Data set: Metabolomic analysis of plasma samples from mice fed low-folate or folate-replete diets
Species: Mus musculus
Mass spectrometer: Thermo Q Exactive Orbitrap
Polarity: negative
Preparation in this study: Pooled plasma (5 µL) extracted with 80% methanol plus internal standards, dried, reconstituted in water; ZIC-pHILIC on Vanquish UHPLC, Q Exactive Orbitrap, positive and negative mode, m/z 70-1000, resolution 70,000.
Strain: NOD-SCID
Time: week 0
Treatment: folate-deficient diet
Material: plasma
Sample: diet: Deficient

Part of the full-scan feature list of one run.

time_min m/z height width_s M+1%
12.41 198.865 6.2e4 83 -
12.41 110.025 5.6e4 17 -
12.41 146.025 5.4e4 25 -
12.41 358.869 5.2e4 12 -
12.43 296.974 1.6e5 7 -
12.43 312.933 1.0e5 8 -
12.43 136.940 9.8e4 15 -
12.43 436.811 8.0e4 8 -
12.43 216.898 7.4e4 15 -
12.43 554.765 6.3e4 10 -
12.43 131.035 4.8e4 32 -
12.45 288.988 5.1e5 8 -
12.45 390.037 1.8e5 6 -
12.45 94.993 6.7e4 7 -
12.45 279.953 5.9e4 13 -
12.45 219.170 4.3e4 12 -
12.45 874.679 4.0e4 20 -
12.47 191.027 5.0e5 15 -
12.47 80.965 2.6e5 101 -
12.47 408.924 1.7e5 6 -
12.47 310.957 1.6e5 7 -
12.47 206.946 9.7e4 12 -
12.47 158.935 8.8e4 29 -
12.47 218.945 7.3e4 15 -
12.47 264.161 7.3e4 14 -
12.47 238.892 7.1e4 6 -
12.47 249.150 7.1e4 107 -
12.47 430.906 4.5e4 5 -
12.49 231.000 4.4e5 13 14
12.49 126.989 3.2e5 10 -
12.49 432.938 7.3e4 10 -
12.49 365.019 6.2e4 7 -
12.49 406.993 5.8e4 7 -
12.49 144.999 4.1e4 8 -
12.51 310.969 4.7e5 8 -
12.51 450.949 3.1e5 7 33
12.51 217.017 2.2e5 10 -
12.51 168.999 9.1e4 12 -
12.51 848.602 9.1e4 243 39
12.51 449.952 8.3e4 7 -
